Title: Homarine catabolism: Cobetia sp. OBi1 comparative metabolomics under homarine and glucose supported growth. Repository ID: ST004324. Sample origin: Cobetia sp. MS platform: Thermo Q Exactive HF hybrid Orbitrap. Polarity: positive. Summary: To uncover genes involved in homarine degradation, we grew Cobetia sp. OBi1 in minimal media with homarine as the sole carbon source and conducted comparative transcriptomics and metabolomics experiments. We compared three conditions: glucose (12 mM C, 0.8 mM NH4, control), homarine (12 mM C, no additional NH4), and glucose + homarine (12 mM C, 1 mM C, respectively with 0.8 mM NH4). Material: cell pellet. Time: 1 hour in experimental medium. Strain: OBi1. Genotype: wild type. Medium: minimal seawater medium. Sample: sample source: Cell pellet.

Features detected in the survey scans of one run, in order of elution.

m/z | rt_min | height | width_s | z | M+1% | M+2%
124.039 | 9.79 | 6.1e4 | 7 | - | - | -
871.076 | 9.79 | 4.1e4 | 7 | - | - | -
256.081 | 9.80 | 7.4e4 | 10 | - | - | -
714.029 | 9.80 | 2.7e4 | 5 | - | - | -
183.113 | 9.82 | 4.7e4 | 12 | - | - | -
106.053 | 9.82 | 3.2e4 | 10 | - | - | -
114.111 | 9.83 | 3.4e4 | 63 | - | - | -
89.035 | 9.85 | 2.7e4 | 64 | - | - | -
93.045 | 9.87 | 2.0e4 | 9 | - | - | -
194.010 | 9.87 | 1.5e4 | 6 | - | - | -
213.094 | 9.87 | 1.1e4 | 10 | - | - | -
171.084 | 9.88 | 2.6e4 | 49 | - | - | -
264.084 | 9.88 | 1.5e4 | 4 | - | - | -
173.021 | 9.90 | 5.3e4 | 9 | - | - | -
152.057 | 9.90 | 2.5e4 | 11 | - | - | -
95.086 | 9.90 | 1.5e4 | 51 | - | - | -
174.076 | 9.91 | 5.1e4 | 10 | - | - | -
141.102 | 9.91 | 2.6e4 | 15 | - | - | -
223.977 | 9.91 | 2.4e4 | 14 | - | - | -
284.099 | 9.91 | 2.2e4 | 14 | - | - | -
139.050 | 9.91 | 2.0e4 | 51 | - | - | -
289.049 | 9.91 | 1.9e4 | 9 | - | - | -
226.107 | 9.91 | 1.6e4 | 8 | - | - | -
348.980 | 9.91 | 1.5e4 | 6 | - | - | -
256.264 | 9.91 | 1.5e4 | 8 | - | - | -
360.150 | 9.91 | 1.3e4 | 10 | - | - | -
537.072 | 9.91 | 1.3e4 | 4 | - | - | -
88.087 | 9.91 | 1.1e4 | 5 | - | - | -
228.086 | 9.91 | 9.6e3 | 4 | - | - | -
215.088 | 9.91 | 9.6e3 | 20 | - | - | -
338.342 | 9.93 | 7.9e4 | 60 | 1 | 30 | -
198.097 | 9.93 | 3.8e4 | 5 | - | - | -
112.076 | 9.93 | 3.5e4 | 49 | - | - | -
292.115 | 9.93 | 3.4e4 | 6 | - | - | -
186.076 | 9.93 | 3.2e4 | 17 | - | - | -
127.050 | 9.93 | 2.9e4 | 64 | - | - | -
244.118 | 9.93 | 1.9e4 | 24 | - | - | -
306.996 | 9.93 | 1.9e4 | 7 | - | - | -
285.014 | 9.93 | 1.7e4 | 9 | - | - | -
790.346 | 9.93 | 1.3e4 | 5 | - | - | -
350.121 | 9.93 | 1.3e4 | 6 | - | - | -
198.124 | 9.93 | 1.3e4 | 48 | - | - | -
184.030 | 9.93 | 1.0e4 | 9 | - | - | -
256.165 | 9.93 | 9.9e3 | 36 | - | - | -
336.326 | 9.93 | 8.2e3 | 6 | - | - | -
126.054 | 9.93 | 8.1e3 | 6 | - | - | -
153.090 | 9.95 | 8.3e4 | 10 | - | - | -
98.060 | 9.95 | 7.4e4 | 12 | - | - | -
250.051 | 9.95 | 3.9e4 | 42 | - | - | -
182.033 | 9.95 | 3.5e4 | 12 | - | - | -
96.922 | 9.95 | 3.5e4 | 13 | - | - | -
155.087 | 9.95 | 2.8e4 | 8 | - | - | -
117.114 | 9.95 | 2.6e4 | 7 | - | - | -
451.115 | 9.95 | 2.6e4 | 7 | - | - | -
205.056 | 9.95 | 2.0e4 | 12 | - | - | -
312.041 | 9.95 | 1.9e4 | 42 | - | - | -
145.069 | 9.95 | 1.4e4 | 11 | - | - | -
680.479 | 9.95 | 1.3e4 | 43 | - | - | -
199.048 | 9.95 | 1.2e4 | 15 | - | - | -
221.040 | 9.95 | 1.2e4 | 8 | - | - | -
480.127 | 9.95 | 1.2e4 | 5 | - | - | -
128.107 | 9.95 | 1.1e4 | 35 | - | - | -
502.109 | 9.95 | 1.1e4 | 5 | - | - | -
166.098 | 9.95 | 8.0e3 | 7 | - | - | -
127.073 | 9.96 | 6.6e4 | 56 | - | - | -
219.134 | 9.96 | 6.2e4 | 27 | - | - | -
116.071 | 9.96 | 5.7e4 | 25 | - | - | -
347.017 | 9.96 | 3.8e4 | 7 | - | - | -
325.035 | 9.96 | 3.7e4 | 8 | - | - | -
284.197 | 9.96 | 3.0e4 | 49 | - | - | -
354.051 | 9.96 | 2.3e4 | 37 | - | - | -
141.139 | 9.96 | 2.2e4 | 54 | - | - | -
292.035 | 9.96 | 2.2e4 | 14 | - | - | -
178.072 | 9.96 | 1.7e4 | 14 | - | - | -
121.974 | 9.96 | 1.5e4 | 6 | - | - | -
450.991 | 9.96 | 1.5e4 | 6 | - | - | -
123.080 | 9.96 | 1.4e4 | 8 | - | - | -
338.056 | 9.96 | 1.2e4 | 13 | - | - | -
332.145 | 9.96 | 1.2e4 | 6 | - | - | -
174.113 | 9.96 | 1.1e4 | 29 | - | - | -
138.906 | 9.96 | 1.1e4 | 5 | - | - | -
234.185 | 9.96 | 8.9e3 | 31 | - | - | -
166.086 | 9.96 | 8.2e3 | 12 | - | - | -
251.985 | 9.96 | 8.2e3 | 8 | - | - | -
398.994 | 9.98 | 2.9e4 | 24 | - | - | -
141.074 | 9.98 | 1.8e4 | 53 | - | - | -
185.128 | 9.98 | 1.3e4 | 42 | - | - | -
399.109 | 9.98 | 1.2e4 | 31 | - | - | -
226.069 | 9.98 | 1.2e4 | 8 | - | - | -
226.180 | 9.98 | 1.2e4 | 45 | - | - | -
244.191 | 9.98 | 1.1e4 | 41 | - | - | -
272.143 | 9.98 | 1.1e4 | 6 | - | - | -
188.128 | 9.98 | 8.6e3 | 19 | - | - | -
103.131 | 9.98 | 7.8e3 | 19 | - | - | -
82.945 | 10.00 | 4.7e4 | 14 | - | - | -
134.081 | 10.00 | 3.1e4 | 15 | - | - | -
106.053 | 10.00 | 2.7e4 | 6 | - | - | -
140.070 | 10.00 | 2.4e4 | 11 | - | - | -
150.027 | 10.00 | 1.4e4 | 45 | - | - | -
157.097 | 10.00 | 1.3e4 | 26 | - | - | -
